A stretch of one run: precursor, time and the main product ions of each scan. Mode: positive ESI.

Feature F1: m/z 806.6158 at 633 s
strong (>30%): 806.616
medium (5-30%): 803.607
weak (<5%): 101.040 104.074 128.113 132.072 133.076 145.075 161.109 165.072 176.967 224.184 263.157 331.255 333.155 334.153 335.260 339.182 361.261 369.338 379.286 447.281 481.230 482.234 499.333 517.387 551.507 590.409 605.440 626.534 676.572 742.584 743.595 802.605 802.674 804.603

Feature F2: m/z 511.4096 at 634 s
strong (>30%): 256.249 283.250 508.576 509.579 511.406
medium (5-30%): 257.248 274.259 284.254 311.279 338.374 356.377 357.384 509.249
weak (<5%): 88.041 131.054 175.125 228.215 231.061 254.231 509.190

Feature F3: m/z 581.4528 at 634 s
strong (>30%): 579.437 581.453
medium (5-30%): 323.186 324.190 325.203 327.215 578.425
weak (<5%): 95.051 97.031 105.038 108.056 119.053 121.072 123.092 125.064 139.081 145.077 147.090 159.093 196.076 251.154 264.254 280.257 282.267 296.322 299.188 300.315 321.173 324.354 326.205 327.179 328.217 329.232 523.430 529.382 538.457

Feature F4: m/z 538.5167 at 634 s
strong (>30%): 264.253
medium (5-30%): 252.252 265.257 282.265 536.608
weak (<5%): 95.052 253.254 256.247 266.258 283.270 284.276 520.508

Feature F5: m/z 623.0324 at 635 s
strong (>30%): 540.003 623.032
medium (5-30%): 84.992 289.929 309.208 331.941 337.164 367.213 369.232 393.962 395.960 413.972 415.966 455.979 475.990 477.985 478.974 541.008 558.018 560.509 563.438 565.458 620.525 621.445 621.503
weak (<5%): 99.011 290.918 311.213 329.948 351.949 416.948 457.975 564.439 620.482

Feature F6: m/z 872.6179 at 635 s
strong (>30%): 872.617
medium (5-30%): 104.075 132.074 305.092 323.103 806.618 807.626 812.607 815.572 869.563 870.615
weak (<5%): 105.078 178.085 259.080 277.092 287.077 324.100 357.191 362.152 379.165 380.165 544.365 591.258 592.276 593.292 594.272 703.440 755.554 756.542 760.485 808.626 811.610 813.615 816.563 868.642 869.639

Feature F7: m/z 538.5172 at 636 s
strong (>30%): 264.253
medium (5-30%): 252.252 265.255 282.265 283.267 536.612
weak (<5%): 135.088 211.186 253.256 256.251 262.237 266.262 281.279 283.193 311.281 499.264 520.505

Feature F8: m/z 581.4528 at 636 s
strong (>30%): 579.439 581.454
medium (5-30%): 323.187 324.189 325.201 327.215
weak (<5%): 93.035 105.037 107.053 121.069 133.074 148.089 159.090 165.101 169.076 177.068 198.116 207.156 278.206 282.265 283.263 295.174 296.320 301.197 326.202 329.195 403.342 443.345 518.491 537.463 578.427 578.493 579.227 579.290 579.356

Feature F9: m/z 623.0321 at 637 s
strong (>30%): 477.985 540.005 558.014 623.031
medium (5-30%): 84.993 99.012 309.206 331.939 353.945 367.217 369.231 393.961 413.970 415.964 416.955 455.983 457.977 475.991 541.005 559.013 563.446 565.460 620.459 620.518 621.446 621.495
weak (<5%): 289.928 311.212 311.937 354.930 371.246 456.986

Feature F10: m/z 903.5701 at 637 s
strong (>30%): 538.256 565.244 625.265 626.270 903.568
medium (5-30%): 503.242 504.247 521.251 537.249 539.257 566.247 581.271 606.242 607.256 608.257 624.262 627.270 885.559 886.564 887.564
weak (<5%): 477.262 492.244 495.265 522.259 540.263 547.233 567.251 582.281 583.286 628.279 799.557 800.554 816.554 888.562 900.712 901.680

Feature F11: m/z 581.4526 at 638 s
strong (>30%): 323.187 325.202 579.448 581.451
medium (5-30%): 324.196 326.205 327.218 328.221 578.444
weak (<5%): 81.031 95.052 135.090 173.107 181.097 188.131 197.079 203.047 221.058 267.195 280.220 282.265 295.176 299.292 300.306 309.203 324.355 327.180 329.202 329.228 457.355 513.419 515.445 537.461 538.470 563.441 579.360

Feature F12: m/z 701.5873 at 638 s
strong (>30%): 97.068 311.260 319.178 409.378 699.549
medium (5-30%): 83.050 95.051 105.035 107.053 111.087 119.059 121.071 135.090 147.091 159.091 161.106 175.123 189.140 201.141 203.162 210.166 215.163 229.177 255.193 295.103 317.159 320.177 320.286 336.310 338.301 384.286 402.294 519.370 645.517 698.529 698.662

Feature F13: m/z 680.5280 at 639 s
strong (>30%): 424.280 680.529
medium (5-30%): 360.281 362.299 399.244 425.279 616.527 617.536 677.452 677.526 678.457 678.534
weak (<5%): 84.995 85.997 138.023 149.072 186.127 325.202 339.225 356.380 361.283 363.283 373.223 378.284 379.282 383.253 400.247 423.297 427.235 545.499 546.492 609.480 611.491 618.518 623.459 677.612

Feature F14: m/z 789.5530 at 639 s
strong (>30%): 789.553
medium (5-30%): 279.072 297.083 677.424 729.532 786.590 787.595
weak (<5%): 184.051 185.054 194.980 207.082 217.067 224.183 233.059 235.079 251.072 261.055 280.069 298.089 305.162 353.153 376.167 505.278 506.301 565.297 573.439 617.404 618.404 674.467 678.426 679.437 730.536 731.537 735.487 785.540 786.062

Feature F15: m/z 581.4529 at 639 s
strong (>30%): 327.219 579.440 581.454
medium (5-30%): 323.187 324.193 325.203 326.210 328.222 515.439 537.460
weak (<5%): 109.035 159.090 163.129 168.151 173.069 175.125 177.108 183.092 185.112 269.173 277.200 278.206 282.265 297.171 299.298 329.196 329.230 333.162 381.310 516.445 517.469 538.462 565.449 578.427 578.560 579.344

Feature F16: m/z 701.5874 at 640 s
strong (>30%): 97.067 135.089 149.104 215.162 255.195 293.199 295.100 311.259 319.177 409.381 698.553 699.534
medium (5-30%): 95.051 105.038 107.054 121.073 147.091 159.093 161.108 163.121 173.111 179.122 189.143 201.144 229.176 237.131 257.207 312.263 320.175 320.282 338.290 384.290 410.374 519.360 698.511 699.590

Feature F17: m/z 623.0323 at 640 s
strong (>30%): 540.004 623.032
medium (5-30%): 99.011 331.943 351.946 367.216 369.232 393.962 413.973 415.969 455.982 457.978 475.992 477.984 478.982 541.008 558.018 563.441 565.456 620.524 621.453 621.494
weak (<5%): 274.911 287.934 292.911 395.962 416.951 564.449 619.938

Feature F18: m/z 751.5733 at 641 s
strong (>30%): 751.573
medium (5-30%): 361.264
weak (<5%): 81.033 119.055 121.072 131.056 135.088 203.158 269.211 294.300 307.286 362.269 392.285 469.309 470.308 611.538 612.546 709.523 749.579

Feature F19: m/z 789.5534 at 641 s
strong (>30%): 789.553
medium (5-30%): 279.072 297.084 617.405 729.531 786.589 787.592
weak (<5%): 128.114 189.071 205.065 207.083 215.051 217.066 224.186 226.933 233.063 235.076 251.073 261.061 280.077 298.086 305.160 353.147 354.152 393.143 505.276 565.300 618.405 674.463 675.472 677.428 678.435 730.531 731.539 785.558

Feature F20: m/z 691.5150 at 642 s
strong (>30%): 438.296 630.544 689.501 691.515
medium (5-30%): 374.297 439.295 577.369 579.387 631.547 688.559
weak (<5%): 107.053 152.042 161.104 187.124 191.120 215.157 217.178 358.300 359.282 369.345 375.297 383.363 394.294 433.323 465.243 466.260 467.253 473.438 559.502 578.377 580.401 581.382 613.557 620.536 628.504 632.557

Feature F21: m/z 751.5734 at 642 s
strong (>30%): 751.574
medium (5-30%): 361.264
weak (<5%): 129.029 131.057 133.072 185.114 203.159 269.211 294.302 307.287 330.271 362.268 392.287 393.291 469.307 470.311 611.536 709.526 748.591 749.531 749.573

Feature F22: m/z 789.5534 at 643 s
strong (>30%): 789.554
medium (5-30%): 279.072 297.083 617.400 729.533 730.536 786.590 787.597
weak (<5%): 128.113 184.052 189.070 207.083 217.066 224.181 227.184 233.065 235.080 251.075 261.061 280.076 298.088 305.160 353.148 505.274 561.338 618.409 619.411 673.458 674.468 675.465 677.425 678.435 679.440 686.497 731.538 732.538

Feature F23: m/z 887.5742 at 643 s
strong (>30%): 591.261 592.264 609.269 884.628 885.634 887.570
medium (5-30%): 531.233 532.246 549.250 550.256 559.236 593.263 608.262 610.273 869.565 870.553
weak (<5%): 121.069 302.167 355.179 374.151 392.161 515.245 548.244 558.217 560.237 575.264 590.238 594.265 611.270 712.469 818.595 819.627 824.597 825.605 871.558 883.627

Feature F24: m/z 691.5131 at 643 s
strong (>30%): 374.296 438.295 630.543 689.500 691.515
medium (5-30%): 179.122 359.286 375.299 376.307 439.297 465.241 577.371 578.379 579.385 580.384 631.547 688.555
weak (<5%): 95.051 133.073 279.215 313.257 352.311 360.291 361.260 369.344 370.342 383.358 397.377 433.323 466.248 473.425 559.473 559.503 614.554 628.506 679.516

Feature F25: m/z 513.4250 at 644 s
strong (>30%): 513.426
weak (<5%): 123.013 228.211 256.247 257.259 283.250 284.251 356.379 510.582 511.440

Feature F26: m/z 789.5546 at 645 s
strong (>30%): 789.553
medium (5-30%): 279.073 297.083 729.532 730.533 786.589 787.595
weak (<5%): 71.048 187.055 194.979 196.076 205.064 207.081 217.069 224.180 233.063 234.065 235.078 251.074 261.060 262.065 280.075 289.129 298.086 309.269 353.148 421.252 505.276 617.403 618.400 674.467 677.426 678.439 679.439 731.539 785.578

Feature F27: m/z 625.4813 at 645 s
strong (>30%): 622.030
medium (5-30%): 477.986 540.004 565.461 623.032 623.468 623.503 625.481
weak (<5%): 84.994 99.011 274.921 287.931 290.920 311.212 311.936 331.940 351.950 353.951 367.213 367.268 369.229 393.961 413.969 415.969 455.979 475.993 478.996 541.008 557.450 558.017 559.470 560.491 563.444 566.453 567.469 622.493

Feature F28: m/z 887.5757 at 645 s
strong (>30%): 591.259 592.262 609.271 884.628 885.632 887.575
medium (5-30%): 374.149 531.237 549.243 559.233 593.266 608.261 610.274 611.276 824.606 869.565 870.566
weak (<5%): 284.152 302.164 391.287 515.242 532.241 548.232 550.251 553.254 558.224 560.230 571.402 581.246 613.256 722.548 759.547 820.627 825.631 871.567 883.606

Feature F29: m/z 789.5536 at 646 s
strong (>30%): 789.553
medium (5-30%): 279.071 297.083 729.534 786.592 787.593
weak (<5%): 184.051 189.068 194.977 205.061 207.083 215.050 217.066 224.184 233.063 251.075 252.079 261.060 269.081 280.076 281.083 289.131 298.089 299.092 353.152 409.214 465.283 513.427 563.463 617.405 618.406 677.426 678.439 730.530 731.536 785.603

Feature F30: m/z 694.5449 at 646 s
strong (>30%): 438.295 694.543
medium (5-30%): 374.296 439.301 630.546 631.552 691.513 692.517
weak (<5%): 104.076 108.018 152.044 187.127 236.140 279.220 289.164 292.220 327.215 375.298 376.306 383.358 393.291 440.289 494.495 513.423 559.460 560.472 579.379 580.381 613.565 614.541 626.510 632.549 633.558 635.457 691.652 692.633

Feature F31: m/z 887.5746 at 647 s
strong (>30%): 591.259 592.262 609.270
medium (5-30%): 531.236 549.247 559.231 593.266 608.262 610.274 869.566 870.565 884.627 885.557 885.634 887.574
weak (<5%): 374.149 503.246 515.243 532.237 548.242 550.251 560.234 590.249 594.270 607.252 611.279 820.630 821.636 871.560

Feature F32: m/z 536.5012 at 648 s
strong (>30%): 253.196 264.250 281.280 282.267 283.190 300.312 533.453 534.460
medium (5-30%): 81.035 93.035 105.039 109.070 149.105 153.101 165.102 199.131 235.192 250.175 256.254 262.233 263.243 277.167 278.263 280.249 283.261 284.994 299.060 363.163 365.167 489.811 497.284 522.520

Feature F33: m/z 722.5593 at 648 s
strong (>30%): 722.558
medium (5-30%): 104.075 132.074
weak (<5%): 105.079 109.068 133.074 147.091 161.109 165.065 178.085 181.029 225.190 228.177 253.053 309.121 317.163 318.162 349.190 353.318 369.335 383.361 417.288 465.313 466.306 470.322 472.356 484.323 490.375 545.460 551.321 587.454 591.571 664.506 685.438 719.557 720.564

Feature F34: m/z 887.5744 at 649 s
strong (>30%): 591.260 592.263 609.270
medium (5-30%): 531.236 549.248 559.233 593.266 608.263 610.274 869.564 870.567 885.556 887.573
weak (<5%): 503.242 515.238 532.240 536.237 548.240 550.251 560.237 575.264 590.250 594.268 607.254 611.278 820.630 821.635 871.571

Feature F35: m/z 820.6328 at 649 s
strong (>30%): 820.632
weak (<5%): 184.053 496.320 759.539 817.626 818.639

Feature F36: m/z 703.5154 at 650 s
strong (>30%): 703.514
medium (5-30%): 591.388 592.393
weak (<5%): 97.068 190.100 201.145 245.099 286.130 304.141 305.147 322.153 350.151 351.149 409.373 434.287 461.249 462.281 463.286 479.260 480.262 546.410 593.395 700.552 701.540

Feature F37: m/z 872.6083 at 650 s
strong (>30%): 593.273 869.563 872.607
medium (5-30%): 104.075 132.074 533.252 591.259 592.263 594.278 870.565
weak (<5%): 105.079 133.074 178.085 251.107 355.177 531.234 534.253 544.359 563.235 595.277 685.616 686.623 825.634 828.624 852.614 868.723 869.722

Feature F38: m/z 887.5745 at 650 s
strong (>30%): 591.260 592.263 609.270
medium (5-30%): 531.237 549.247 559.233 593.267 608.263 610.274 869.563 870.566 887.574
weak (<5%): 503.240 515.242 532.241 533.245 548.239 550.251 560.235 575.267 590.252 594.272 611.278 820.635 871.570

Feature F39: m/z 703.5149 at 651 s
strong (>30%): 703.514
medium (5-30%): 591.387 592.392
weak (<5%): 286.130 304.141 322.154 350.150 434.284 461.247 462.279 479.258 480.263 593.390 701.529

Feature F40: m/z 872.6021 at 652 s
strong (>30%): 533.252 592.267 593.275 594.279
medium (5-30%): 104.075 534.255 591.258 595.282 869.565 870.567
weak (<5%): 132.074 178.085 535.261 561.244 565.280 596.291 869.651

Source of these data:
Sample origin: Sarcophyton trocheliophorum
MS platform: maXis
Sample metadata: material: soft coral crude extract; extract: dichloromethane-methanol (1:1); method: C18 reverse phase, ESI positive, maXis; setting: Wonder Channel; latitude and longitude as deposited: 7.18 N, 134.36 E
Title: Sarcophyton coral samples from Palau
Keywords: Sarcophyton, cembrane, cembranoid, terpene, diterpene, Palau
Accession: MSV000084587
